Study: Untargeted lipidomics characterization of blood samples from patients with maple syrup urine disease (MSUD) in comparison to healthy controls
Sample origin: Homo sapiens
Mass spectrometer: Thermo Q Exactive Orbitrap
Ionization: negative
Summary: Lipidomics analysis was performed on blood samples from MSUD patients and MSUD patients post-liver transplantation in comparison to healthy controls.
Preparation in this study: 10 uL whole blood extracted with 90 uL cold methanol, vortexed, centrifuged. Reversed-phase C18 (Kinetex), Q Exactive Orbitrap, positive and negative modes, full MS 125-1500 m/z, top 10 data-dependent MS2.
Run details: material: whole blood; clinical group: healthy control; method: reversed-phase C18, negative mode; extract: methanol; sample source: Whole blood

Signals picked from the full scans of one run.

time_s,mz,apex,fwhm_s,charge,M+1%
84,365.032,1.2e4,41,-,-
84,346.994,1.0e4,7,-,-
84,234.158,8.3e3,8,-,-
84,476.193,7.9e3,2,-,-
84,423.239,7.7e3,4,-,-
84,201.858,7.4e3,3,-,-
84,570.342,1.7e4,4,-,-
84,250.145,8.9e3,22,-,-
84,201.017,8.0e3,6,-,-
84,163.075,8.0e3,4,-,-
84,166.050,6.4e3,5,-,-
84,520.304,3.0e4,4,-,-
84,450.263,1.1e4,9,-,-
84,562.279,7.2e3,4,-,-
84,267.172,6.0e3,4,-,-
85,642.342,1.1e4,2,-,-
85,177.967,7.8e3,17,-,-
85,351.164,1.9e4,3,-,-
85,568.326,9.9e3,2,-,-
85,253.145,9.5e3,17,-,-
85,162.930,8.1e3,11,-,-
86,618.342,3.5e4,4,1,29
86,202.029,3.4e4,4,-,-
86,307.159,1.9e4,3,-,-
86,243.160,1.2e4,57,-,-
86,130.058,9.2e3,37,-,-
86,186.113,7.7e3,4,-,-
86,219.007,6.9e3,7,-,-
86,236.971,1.7e5,119,-,-
86,540.273,4.9e4,3,1,30
86,239.165,4.4e4,5,1,18
86,191.983,2.0e4,71,-,-
86,307.228,2.0e4,8,-,-
86,431.317,2.0e4,4,-,-
86,588.333,1.4e4,3,-,-
86,452.279,1.3e4,15,-,-
86,167.070,1.1e4,63,-,-
86,182.921,1.0e4,35,-,-
86,329.031,1.0e4,18,-,-
86,219.051,9.6e3,12,-,-
86,283.192,8.1e3,3,-,-
86,341.212,7.9e3,3,-,-
86,395.153,7.8e3,3,-,-
86,312.227,7.7e3,7,-,-
86,152.034,7.0e3,6,-,-
87,560.300,6.0e4,12,-,-
87,499.210,1.9e4,6,-,-
87,500.217,1.4e4,4,-,-
87,317.977,1.4e4,55,-,-
87,512.960,1.3e4,2,-,-
87,171.027,1.1e4,50,-,-
87,182.510,8.6e3,3,-,-
87,516.273,2.4e5,5,1,27
87,476.279,7.5e4,7,1,25
87,429.301,7.3e4,3,1,36
87,363.255,7.1e4,9,1,22
87,315.182,1.1e4,53,-,-
88,385.179,3.4e4,4,-,-
88,355.168,2.9e4,4,-,-
88,504.274,1.7e4,7,-,-
88,195.905,1.3e4,52,-,-
88,255.247,1.2e4,16,-,-
88,261.135,6.9e3,4,-,-
88,239.140,6.1e3,4,-,-
88,376.226,1.2e5,5,1,34
88,421.156,1.1e5,4,1,20
88,431.184,8.7e4,3,-,-
88,448.175,7.9e4,4,1,48
88,485.104,2.0e4,4,-,-
88,562.316,1.0e4,8,-,-
88,664.384,6.5e3,3,-,-
89,317.212,2.5e5,4,1,23
89,518.291,2.3e4,3,-,-
89,1136.626,7.5e3,4,-,-
90,596.358,1.3e5,4,1,29
90,469.281,4.0e4,5,1,36
90,200.858,3.0e4,38,-,-
90,301.217,3.0e4,5,-,-
90,238.969,2.8e4,92,-,-
90,538.279,2.7e4,3,-,-
90,570.342,2.4e4,2,-,-
90,309.154,1.6e4,16,-,-
90,214.153,9.4e3,24,-,-
90,438.295,7.3e3,8,-,-
90,465.323,6.9e3,3,-,-
90,327.218,6.4e3,5,-,-
90,432.193,7.3e4,3,1,29
90,1025.515,1.8e4,2,-,-
90,183.138,1.2e4,10,-,-
90,343.037,1.1e4,41,-,-
90,211.097,1.1e4,52,-,-
90,379.157,8.4e3,3,-,-
90,447.135,8.3e3,3,-,-
90,568.326,8.3e3,2,-,-
90,255.124,8.0e3,6,-,-
91,576.333,1.2e5,4,1,29
91,513.666,4.1e4,2,2,45
91,337.133,1.9e4,3,-,-
91,365.233,1.1e4,10,-,-
91,207.102,9.4e3,5,-,-
